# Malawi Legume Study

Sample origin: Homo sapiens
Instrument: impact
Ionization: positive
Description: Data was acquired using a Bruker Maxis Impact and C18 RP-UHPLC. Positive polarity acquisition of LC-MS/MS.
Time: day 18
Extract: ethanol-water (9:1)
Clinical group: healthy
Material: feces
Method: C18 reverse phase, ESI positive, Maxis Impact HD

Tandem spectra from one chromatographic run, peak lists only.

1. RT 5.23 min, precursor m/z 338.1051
99.081=18%
125.025=24%
126.020=15%
133.102=11%
144.084=16%
153.092=15%
159.006=14%
169.943=14%
173.130=12%
191.170=20%
197.030=12%
208.940=11%
222.990=11%
223.061=11%
248.105=12%
261.920=11%
270.058=13%
279.105=12%
292.897=15%
297.989=11%
300.218=16%
303.157=14%
317.203=12%
319.092=12%
321.172=13%
329.171=11%
329.773=15%
338.107=100%

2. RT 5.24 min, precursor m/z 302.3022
106.086=9%
111.112=5%
139.136=9%
145.066=10%
147.116=6%
149.057=8%
149.098=8%
162.110=5%
168.048=9%
175.044=9%
176.968=6%
180.103=5%
208.962=5%
228.908=8%
237.066=9%
246.981=7%
260.161=7%
260.319=7%
261.924=6%
263.081=6%
270.994=6%
272.913=8%
273.987=7%
275.026=8%
276.132=7%
280.152=7%
285.293=7%
302.303=100%

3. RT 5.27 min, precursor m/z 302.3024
124.061=10%
135.110=10%
143.119=9%
163.112=11%
180.101=6%
203.040=7%
210.967=6%
229.969=17%
234.063=12%
246.991=5%
261.054=7%
267.124=9%
270.173=9%
283.262=14%
300.282=7%
302.302=100%

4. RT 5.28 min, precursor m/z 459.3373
115.057=7%
117.070=11%
142.072=7%
166.093=7%
175.055=8%
223.100=8%
253.060=7%
253.192=7%
253.215=7%
280.998=7%
313.147=8%
335.060=9%
339.224=7%
344.117=8%
375.137=10%
383.144=8%
414.161=9%
428.339=9%
439.035=9%
439.255=7%
439.350=10%
443.361=9%
456.800=8%
456.839=10%
457.216=10%
457.273=8%
457.327=14%
459.340=100%

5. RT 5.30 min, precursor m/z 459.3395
98.976=9%
101.070=10%
109.100=9%
114.080=9%
136.915=10%
145.102=11%
151.072=10%
199.114=12%
212.971=9%
217.044=9%
226.167=10%
237.165=10%
272.094=11%
295.030=11%
383.323=12%
387.153=10%
399.178=10%
399.755=10%
421.225=11%
426.810=13%
439.322=12%
439.351=11%
440.365=9%
442.128=10%
451.244=11%
457.297=12%
457.331=19%
459.341=100%

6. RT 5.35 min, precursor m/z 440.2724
97.104=14%
121.099=6%
122.070=6%
148.119=6%
158.994=8%
159.120=6%
179.077=7%
192.174=6%
203.175=9%
204.175=7%
215.173=9%
216.138=6%
218.000=8%
243.230=12%
299.219=10%
299.254=100%
300.263=18%
354.094=7%
355.009=8%
359.026=7%
366.271=6%
373.227=13%
384.324=10%
397.999=7%
406.085=7%
409.156=7%
418.015=7%
438.324=10%

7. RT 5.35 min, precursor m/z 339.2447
148.072=6%
219.049=5%
245.151=4%
289.153=10%
300.942=5%
319.144=4%
321.141=4%
337.102=100%

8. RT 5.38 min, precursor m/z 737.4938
173.087=8%
188.074=9%
197.111=6%
199.037=8%
210.962=6%
211.119=6%
243.093=7%
281.902=7%
287.139=6%
333.016=8%
385.033=7%
388.110=8%
415.310=7%
436.064=7%
447.226=7%
453.281=6%
457.009=8%
458.987=7%
550.294=9%
596.792=9%
645.313=6%
660.441=6%
673.387=6%
678.631=8%
707.016=6%
712.645=6%
733.837=8%
737.493=100%

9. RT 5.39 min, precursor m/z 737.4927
114.067=3%
150.061=3%
158.993=3%
204.083=3%
225.192=3%
278.963=3%
365.108=3%
367.278=3%
412.977=3%
417.932=5%
427.738=3%
438.189=3%
457.268=3%
461.315=3%
503.281=4%
532.155=3%
539.842=4%
547.259=4%
551.587=3%
573.216=3%
596.701=3%
646.341=4%
677.457=3%
683.043=4%
685.445=3%
735.488=5%
735.776=3%
737.497=100%

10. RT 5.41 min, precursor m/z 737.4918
136.919=3%
162.919=2%
206.055=2%
210.120=2%
213.149=2%
225.027=2%
225.079=2%
286.023=2%
392.048=2%
406.137=2%
408.266=2%
430.418=2%
438.186=2%
442.011=2%
561.708=2%
587.007=2%
617.058=2%
632.282=3%
632.924=2%
650.377=2%
678.997=2%
695.289=2%
696.032=2%
698.038=2%
703.209=2%
723.468=2%
731.369=2%
737.494=100%

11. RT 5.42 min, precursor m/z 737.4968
144.076=2%
163.084=2%
242.000=1%
298.133=2%
329.190=1%
335.210=1%
372.396=2%
380.886=1%
381.065=2%
422.125=2%
437.201=1%
462.164=2%
554.834=2%
559.093=2%
559.310=2%
591.204=2%
609.574=2%
611.335=2%
624.932=2%
655.351=1%
680.873=1%
690.541=2%
717.493=1%
720.020=1%
721.196=1%
730.614=2%
734.540=2%
737.493=100%

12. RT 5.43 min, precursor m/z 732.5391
161.003=48%
233.168=60%
237.073=45%
254.138=42%
257.979=42%
259.090=49%
283.277=48%
291.068=58%
332.150=54%
346.926=38%
377.028=42%
383.202=38%
417.095=37%
439.284=38%
537.345=37%
570.947=40%
586.388=49%
594.095=37%
625.091=57%
631.077=37%
640.274=63%
641.017=63%
659.615=37%
676.219=40%
686.065=46%
692.989=46%
715.477=38%
732.531=100%

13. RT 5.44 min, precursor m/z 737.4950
151.097=2%
195.042=2%
210.925=2%
276.152=4%
287.063=3%
316.085=3%
433.413=2%
438.148=2%
439.067=3%
518.805=2%
528.035=2%
528.952=3%
550.025=2%
580.959=2%
585.950=3%
593.713=6%
600.634=2%
601.274=2%
604.562=3%
617.404=2%
627.285=2%
650.917=3%
652.574=2%
658.055=3%
676.970=2%
679.437=2%
726.432=3%
737.491=100%

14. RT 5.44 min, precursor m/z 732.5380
116.071=40%
118.094=40%
175.132=43%
176.152=55%
177.112=53%
184.074=86%
187.109=48%
193.087=45%
233.161=41%
261.002=50%
290.024=41%
290.896=62%
310.863=45%
388.992=40%
392.788=40%
395.111=45%
401.151=52%
409.969=40%
440.475=40%
469.282=55%
501.038=40%
505.333=43%
624.346=47%
665.102=41%
673.049=52%
688.563=45%
721.110=43%
732.536=100%

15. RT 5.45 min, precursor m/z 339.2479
95.014=7%
97.100=6%
112.953=5%
133.098=7%
170.030=4%
173.066=7%
181.082=6%
191.064=6%
197.045=7%
200.061=7%
212.930=5%
226.892=5%
227.154=8%
239.030=6%
243.041=5%
249.094=4%
256.102=7%
263.932=6%
268.781=4%
298.153=16%
315.006=6%
336.405=5%
337.022=4%
337.101=100%
337.159=5%
337.257=5%
339.247=56%

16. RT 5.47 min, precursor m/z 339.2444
74.931=6%
99.984=5%
104.988=6%
117.994=6%
137.094=5%
145.018=7%
185.996=7%
192.997=8%
196.943=7%
199.962=8%
210.897=4%
217.076=6%
230.140=8%
235.170=9%
239.998=7%
296.115=7%
296.920=5%
305.179=7%
307.010=6%
319.210=6%
330.151=9%
336.157=5%
337.037=5%
337.098=100%
337.336=12%

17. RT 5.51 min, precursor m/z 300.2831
135.116=4%
252.268=7%
264.264=8%
265.264=6%
282.276=100%
283.283=16%
284.293=11%

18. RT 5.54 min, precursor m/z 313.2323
123.107=4%
130.932=5%
140.066=5%
149.060=29%
151.110=5%
168.017=4%
187.032=6%
195.014=4%
198.961=4%
206.880=3%
209.950=5%
212.213=5%
213.050=4%
236.914=3%
255.155=3%
256.107=4%
262.099=5%
264.884=4%
268.193=5%
271.259=3%
287.018=5%
295.212=3%
296.288=4%
297.108=6%
307.144=5%
311.084=4%
313.232=100%

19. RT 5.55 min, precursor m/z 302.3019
111.117=5%
135.113=5%
180.103=6%
211.204=5%
254.282=19%
266.279=7%
282.276=100%
283.281=43%
284.291=64%
285.296=11%
302.304=91%

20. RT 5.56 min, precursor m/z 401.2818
91.057=4%
115.960=5%
162.994=4%
166.085=8%
175.147=5%
189.166=5%
198.107=5%
203.124=5%
219.018=7%
225.154=6%
243.198=7%
253.100=8%
269.231=5%
273.102=7%
289.936=5%
296.282=5%
311.031=4%
311.931=10%
322.163=4%
340.117=5%
361.151=5%
382.008=6%
385.356=5%
399.167=5%
399.240=6%
399.305=9%
401.281=100%

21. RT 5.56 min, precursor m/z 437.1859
85.028=6%
95.085=10%
109.099=4%
117.084=5%
124.003=6%
130.031=4%
165.089=7%
216.057=7%
239.113=6%
260.038=5%
268.186=6%
268.263=10%
277.038=5%
299.255=100%
305.356=5%
338.104=5%
343.011=5%
352.909=7%
373.998=5%
379.195=5%
383.286=4%
392.946=5%
395.469=6%
396.346=7%
404.444=5%
418.166=5%
422.268=25%
437.189=24%

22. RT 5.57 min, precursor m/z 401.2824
95.084=10%
122.025=7%
123.080=7%
151.029=7%
159.117=11%
172.099=10%
176.035=13%
181.104=8%
189.157=8%
199.097=8%
214.048=8%
227.184=7%
255.021=7%
263.108=9%
300.105=8%
301.251=7%
303.167=8%
324.150=8%
324.913=9%
336.870=10%
337.203=8%
339.953=8%
350.097=11%
368.163=9%
377.001=10%
380.740=9%
399.294=11%
401.285=100%

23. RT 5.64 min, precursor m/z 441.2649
213.003=4%
268.262=10%
299.257=100%
300.260=11%
379.222=7%
422.222=4%
422.268=7%
423.258=4%
439.273=7%

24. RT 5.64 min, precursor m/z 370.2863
85.030=100%
91.059=64%
95.087=43%
122.026=48%
143.004=45%
165.125=48%
167.042=43%
171.116=43%
190.173=71%
207.080=55%
229.217=40%
243.051=40%
243.209=38%
259.038=45%
268.271=72%
269.094=48%
276.716=48%
282.200=50%
289.153=40%
312.058=40%
317.188=62%
324.195=71%
325.901=45%
344.066=57%
351.272=52%
357.177=43%
362.402=48%
368.189=69%

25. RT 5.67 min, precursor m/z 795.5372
142.006=2%
142.934=2%
170.190=2%
207.092=2%
214.088=2%
215.178=2%
265.089=3%
284.130=2%
322.267=6%
323.278=2%
329.198=3%
339.289=4%
357.069=2%
372.916=2%
407.098=2%
432.976=2%
440.278=2%
479.703=2%
520.545=2%
526.285=2%
538.507=3%
612.100=2%
649.184=2%
688.214=2%
719.124=2%
761.831=2%
789.892=2%
795.539=100%

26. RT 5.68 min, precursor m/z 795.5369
142.938=4%
143.093=2%
176.816=3%
214.119=2%
250.898=3%
311.182=2%
331.211=2%
338.108=2%
350.165=3%
399.357=2%
432.230=3%
437.136=2%
445.988=2%
447.179=2%
495.308=2%
520.497=2%
527.270=2%
537.521=2%
538.505=2%
561.227=3%
576.891=2%
592.077=3%
675.606=2%
694.920=2%
776.569=2%
791.556=2%
793.444=2%
795.539=100%

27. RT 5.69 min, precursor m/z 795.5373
142.938=1%
152.060=2%
184.072=1%
293.221=1%
328.672=1%
331.200=1%
335.050=1%
336.929=1%
389.241=1%
399.824=1%
415.314=1%
437.098=2%
441.331=1%
454.177=2%
479.288=1%
495.292=1%
538.512=2%
540.539=2%
593.368=1%
603.214=1%
611.268=2%
699.361=2%
750.421=1%
791.079=1%
791.576=1%
792.519=1%
792.590=3%
795.536=100%

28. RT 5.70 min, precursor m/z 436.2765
116.059=10%
129.106=10%
140.068=14%
164.037=8%
192.956=9%
198.053=12%
203.135=9%
207.001=8%
228.975=8%
264.271=44%
265.282=11%
279.135=8%
283.216=8%
283.280=14%
299.264=28%
302.157=13%
303.226=11%
321.143=14%
344.096=9%
357.729=10%
363.248=8%
369.184=8%
396.270=9%
402.222=14%
418.255=11%
422.261=11%
434.075=12%
436.280=100%

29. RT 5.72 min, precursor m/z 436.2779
82.064=8%
110.102=15%
155.010=12%
165.092=8%
170.117=8%
171.115=9%
189.109=16%
221.218=13%
225.194=8%
259.220=8%
264.256=24%
268.219=9%
282.280=31%
297.014=14%
299.256=35%
299.302=11%
307.118=9%
335.196=8%
339.278=9%
362.247=10%
369.010=8%
371.203=8%
373.426=8%
374.051=9%
398.319=9%
410.236=10%
416.857=10%
436.277=100%

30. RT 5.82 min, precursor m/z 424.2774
85.026=8%
97.103=11%
105.069=8%
124.072=11%
151.111=8%
155.148=11%
180.102=7%
188.152=8%
204.994=9%
223.153=12%
238.106=10%
252.272=46%
257.040=8%
269.315=8%
270.256=8%
283.260=8%
288.909=10%
332.216=8%
367.175=10%
381.123=9%
381.222=13%
382.813=11%
386.994=8%
409.293=8%
409.372=8%
419.167=8%
422.228=8%
424.279=100%

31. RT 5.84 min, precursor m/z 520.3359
80.054=10%
86.090=9%
104.105=64%
111.112=8%
113.962=12%
120.083=10%
124.999=8%
151.150=8%
184.074=95%
194.151=9%
200.942=8%
215.997=9%
252.270=9%
268.052=8%
305.108=9%
305.324=8%
347.042=8%
357.311=8%
368.200=8%
388.935=9%
413.022=9%
425.201=8%
439.239=9%
459.029=8%
469.273=10%
502.319=17%
517.341=14%
520.329=100%

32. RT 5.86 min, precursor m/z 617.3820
193.111=6%
210.913=8%
212.913=11%
243.943=8%
245.924=7%
245.939=8%
245.982=7%
246.918=15%
265.946=12%
267.930=7%
269.937=10%
277.088=14%
285.946=8%
287.955=10%
289.942=15%
309.955=7%
331.948=11%
349.957=6%
351.957=5%
374.972=6%
393.968=12%
413.974=10%
455.986=6%
457.259=6%
539.999=32%
558.026=10%
582.015=9%
617.384=100%

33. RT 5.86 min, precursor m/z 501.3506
84.079=9%
97.028=9%
114.128=10%
174.998=6%
178.118=7%
184.051=9%
224.118=7%
250.921=10%
259.171=6%
271.132=6%
313.260=6%
314.271=13%
333.285=9%
353.216=7%
377.847=7%
385.177=6%
401.161=7%
431.041=9%
436.982=6%
440.524=12%
450.204=6%
452.195=7%
457.247=6%
483.328=7%
499.280=7%
499.325=8%
499.387=7%
501.353=100%

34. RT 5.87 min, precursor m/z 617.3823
125.987=14%
140.070=17%
172.940=12%
204.973=12%
243.940=46%
245.905=11%
245.938=49%
246.918=18%
247.928=17%
267.936=18%
277.086=25%
287.949=26%
289.945=13%
291.198=13%
334.936=12%
341.299=14%
352.939=14%
371.967=15%
393.969=16%
435.977=13%
449.989=14%
456.989=12%
475.992=22%
477.987=23%
540.006=56%
558.001=21%
558.037=13%
617.387=100%

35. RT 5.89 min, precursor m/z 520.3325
86.095=7%
104.106=29%
115.957=6%
125.003=15%
138.096=5%
154.935=6%
184.032=8%
184.072=100%
190.953=8%
216.070=6%
246.231=7%
265.256=5%
269.137=7%
270.053=6%
300.158=8%
337.260=6%
339.283=5%
341.141=6%
357.273=5%
418.114=9%
425.080=7%
453.184=5%
462.990=8%
476.200=7%
502.325=10%
517.319=9%
518.319=7%
520.332=74%

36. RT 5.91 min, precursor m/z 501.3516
185.076=6%
187.068=3%
233.209=4%
269.201=3%
310.179=4%
313.269=13%
314.262=4%
372.112=4%
383.105=4%
383.182=3%
385.346=5%
407.988=4%
430.690=5%
437.189=4%
438.203=5%
445.143=4%
445.192=5%
447.987=4%
456.008=4%
456.200=5%
469.000=4%
484.332=5%
484.361=4%
498.253=6%
498.333=4%
499.281=6%
499.377=5%
501.353=100%

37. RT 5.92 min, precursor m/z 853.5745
86.093=10%
156.042=5%
184.074=7%
200.098=7%
219.213=5%
229.156=6%
240.018=5%
244.031=6%
253.136=5%
264.272=6%
268.070=5%
286.073=5%
299.251=5%
337.204=5%
410.224=5%
413.248=6%
425.286=5%
502.982=5%
510.209=6%
586.993=7%
594.904=5%
601.277=5%
707.863=5%
718.688=7%
762.893=6%
839.688=5%
851.571=5%
853.579=100%

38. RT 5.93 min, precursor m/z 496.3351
124.998=4%
184.073=100%
185.077=4%
496.333=42%

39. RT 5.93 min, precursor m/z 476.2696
95.083=16%
117.073=8%
132.986=8%
138.133=8%
138.977=7%
165.091=12%
195.003=9%
201.013=11%
205.107=7%
214.096=8%
265.246=9%
271.179=11%
297.324=9%
313.272=16%
314.278=8%
339.283=25%
379.395=10%
400.759=9%
415.222=12%
425.336=12%
431.009=10%
433.038=9%
433.229=73%
434.239=17%
443.359=10%
446.548=12%
450.781=13%
476.271=100%

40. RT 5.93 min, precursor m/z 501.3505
109.053=6%
121.083=8%
125.022=5%
127.087=6%
128.954=7%
155.042=8%
164.916=6%
167.977=7%
190.967=6%
218.866=6%
232.110=8%
241.168=6%
244.955=7%
259.085=6%
337.115=7%
344.975=7%
355.146=7%
355.213=6%
388.139=6%
415.183=8%
418.277=6%
428.048=6%
437.191=6%
438.212=7%
443.291=6%
476.052=8%
488.808=10%
501.350=100%

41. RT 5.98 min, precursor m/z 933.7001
243.086=5%
261.099=7%
319.192=9%
337.202=44%
338.204=8%
343.218=6%
355.214=100%
356.217=15%
373.226=7%
635.451=98%
636.455=45%
637.452=10%

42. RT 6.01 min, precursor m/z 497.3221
124.999=7%
184.072=100%
185.076=12%
305.717=4%
313.271=7%
345.679=5%
351.183=4%
406.713=4%
452.205=4%
478.326=5%
495.295=5%
497.327=32%

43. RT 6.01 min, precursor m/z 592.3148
180.102=22%
181.104=9%
299.138=23%
300.108=4%
300.144=6%
301.116=6%
301.153=100%
302.159=21%
303.168=42%
343.161=12%
344.169=6%
466.229=12%
589.287=5%
592.314=7%

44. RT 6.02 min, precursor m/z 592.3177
180.101=37%
181.104=7%
273.154=12%
299.138=13%
300.140=7%
301.153=100%
302.158=15%
303.166=41%
304.167=9%
343.161=14%
464.210=4%
466.233=14%
467.231=8%

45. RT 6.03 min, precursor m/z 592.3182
124.076=9%
180.102=44%
273.155=5%
299.139=17%
300.142=9%
301.152=100%
302.155=16%
303.168=25%
304.176=9%
343.168=16%
465.211=7%
466.223=10%
467.241=4%
592.315=15%

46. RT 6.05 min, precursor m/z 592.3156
180.101=30%
181.105=5%
273.159=7%
299.136=14%
300.141=5%
301.153=100%
302.157=19%
303.168=32%
304.171=9%
343.166=7%
466.232=13%
467.228=4%
592.311=9%

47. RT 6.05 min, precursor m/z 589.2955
180.101=31%
243.146=5%
273.160=5%
299.137=20%
301.152=100%
302.154=20%
303.169=23%
304.169=9%
343.161=5%
466.226=7%
589.290=6%

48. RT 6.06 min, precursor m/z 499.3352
125.001=17%
180.078=8%
184.071=100%
185.091=7%
194.995=7%
223.171=6%
267.163=9%
281.920=9%
313.276=14%
313.309=9%
339.296=8%
365.199=12%
380.215=7%
382.194=7%
385.172=7%
389.327=9%
402.074=7%
410.165=8%
434.738=8%
455.215=8%
459.245=8%
463.038=8%
473.201=8%
479.564=8%
496.343=37%
497.132=10%
497.329=50%
499.340=38%

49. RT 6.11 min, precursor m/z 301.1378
95.015=6%
111.116=7%
141.000=7%
148.054=5%
180.096=8%
182.061=9%
221.100=10%
234.984=5%
240.097=6%
241.005=7%
242.281=5%
258.882=6%
265.176=8%
276.156=7%
279.156=9%
282.315=23%
283.323=6%
284.188=6%
301.142=100%

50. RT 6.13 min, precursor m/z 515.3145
81.069=5%
104.106=25%
146.980=7%
161.121=5%
163.144=6%
234.160=5%
303.171=6%
310.170=5%
310.944=7%
313.277=13%
328.263=5%
338.103=6%
339.295=6%
341.295=8%
355.205=5%
413.317=6%
416.228=6%
445.202=7%
455.197=5%
455.330=5%
459.245=21%
460.267=6%
467.358=5%
474.050=5%
479.312=5%
513.305=12%
513.346=6%
515.313=100%

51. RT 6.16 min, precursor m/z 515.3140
104.087=9%
104.104=16%
104.118=11%
142.025=7%
146.984=17%
163.014=9%
223.100=7%
239.232=7%
242.298=8%
251.136=10%
253.060=9%
276.952=8%
277.206=8%
313.273=7%
327.280=10%
337.184=7%
341.312=8%
343.286=10%
360.041=7%
370.050=9%
371.085=7%
459.243=56%
462.719=8%
482.051=9%
491.752=8%
513.310=8%
513.807=12%
515.318=100%
